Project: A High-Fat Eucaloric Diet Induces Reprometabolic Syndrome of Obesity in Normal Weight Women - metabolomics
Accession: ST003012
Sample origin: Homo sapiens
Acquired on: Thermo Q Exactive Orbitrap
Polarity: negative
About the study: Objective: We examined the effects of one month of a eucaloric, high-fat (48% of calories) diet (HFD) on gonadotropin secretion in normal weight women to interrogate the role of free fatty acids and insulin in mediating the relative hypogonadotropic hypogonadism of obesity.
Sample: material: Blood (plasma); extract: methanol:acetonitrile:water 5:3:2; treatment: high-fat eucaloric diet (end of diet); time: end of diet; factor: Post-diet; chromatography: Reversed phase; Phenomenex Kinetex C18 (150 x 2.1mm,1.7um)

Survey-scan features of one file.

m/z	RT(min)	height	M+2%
129.032	3.58	1.5e5	-
237.053	3.58	1.4e5	-
158.059	3.58	9.6e4	-
206.068	3.58	9.4e4	-
251.069	3.58	8.8e4	-
85.003	3.58	3.8e5	-
160.025	3.58	3.8e5	-
176.057	3.58	3.8e5	-
144.043	3.58	3.7e5	-
148.025	3.58	3.6e5	-
227.068	3.58	3.5e5	-
209.058	3.58	3.4e5	-
161.010	3.58	3.4e5	-
144.030	3.58	3.2e5	-
132.030	3.58	3.1e5	-
137.034	3.58	3.1e5	-
162.030	3.58	3.1e5	-
204.052	3.58	2.9e5	-
212.057	3.58	2.9e5	-
121.003	3.58	2.9e5	-
202.037	3.58	2.8e5	-
183.042	3.58	2.6e5	-
119.048	3.58	2.4e5	-
216.052	3.58	2.3e5	-
199.037	3.58	2.1e5	-
208.062	3.58	2.1e5	-
171.042	3.58	2.1e5	-
187.037	3.58	2.0e5	-
75.007	3.58	2.0e5	-
239.069	3.58	1.9e5	-
146.022	3.58	1.9e5	-
106.016	3.58	1.9e5	-
160.038	3.58	1.8e5	-
221.058	3.58	1.8e5	-
229.048	3.58	1.7e5	-
127.014	3.58	1.7e5	-
129.019	3.58	1.7e5	-
176.021	3.58	1.6e5	-
139.014	3.58	1.6e5	-
132.007	3.58	1.5e5	-
187.025	3.58	1.5e5	-
230.068	3.58	1.5e5	-
105.032	3.58	1.5e5	-
200.021	3.58	1.5e5	-
109.022	3.58	1.4e5	-
154.025	3.58	1.4e5	-
105.008	3.58	1.3e5	-
192.052	3.58	1.2e5	-
266.080	3.58	1.1e5	-
94.011	3.58	1.1e5	-
243.064	3.58	1.1e5	-
228.052	3.58	1.0e5	-
172.038	3.58	1.0e5	-
199.026	3.58	9.8e4	-
248.069	3.58	9.6e4	-
84.021	3.58	9.2e4	-
257.079	3.58	8.7e4	-
82.016	3.59	2.9e5	-
125.017	3.59	1.7e5	-
152.009	3.59	1.6e5	-
137.009	3.59	1.5e5	-
165.004	3.59	1.3e5	-
100.022	3.59	1.0e5	-
210.053	3.59	8.7e4	-
174.933	3.59	7.9e4	-
215.068	3.60	2.8e5	-
201.052	3.60	2.3e5	-
176.046	3.60	1.9e5	-
215.032	3.60	1.8e5	-
206.031	3.60	1.5e5	-
214.037	3.60	1.4e5	-
252.064	3.60	1.3e5	-
173.033	3.60	1.3e5	-
344.138	3.60	1.2e5	-
187.049	3.60	1.2e5	-
148.038	3.60	1.2e5	-
212.077	3.60	1.2e5	-
164.033	3.60	1.2e5	-
306.123	3.60	1.1e5	-
150.017	3.60	1.1e5	-
137.993	3.60	1.0e5	-
144.039	3.60	1.0e5	-
217.048	3.60	8.5e4	-
296.127	3.61	9.7e4	-
116.923	3.62	3.6e5	-
148.034	3.62	2.7e5	-
126.030	3.62	2.5e5	-
123.038	3.62	2.1e5	-
123.006	3.62	2.0e5	-
277.096	3.62	1.7e5	-
181.036	3.62	1.5e5	-
318.122	3.62	1.4e5	-
180.041	3.62	1.3e5	-
254.080	3.62	1.2e5	-
147.055	3.62	8.5e4	-
309.122	3.62	6.3e4	-
167.020	3.63	3.3e5	-
140.009	3.63	2.4e5	-
193.036	3.63	1.2e5	-
128.009	3.63	1.1e5	-
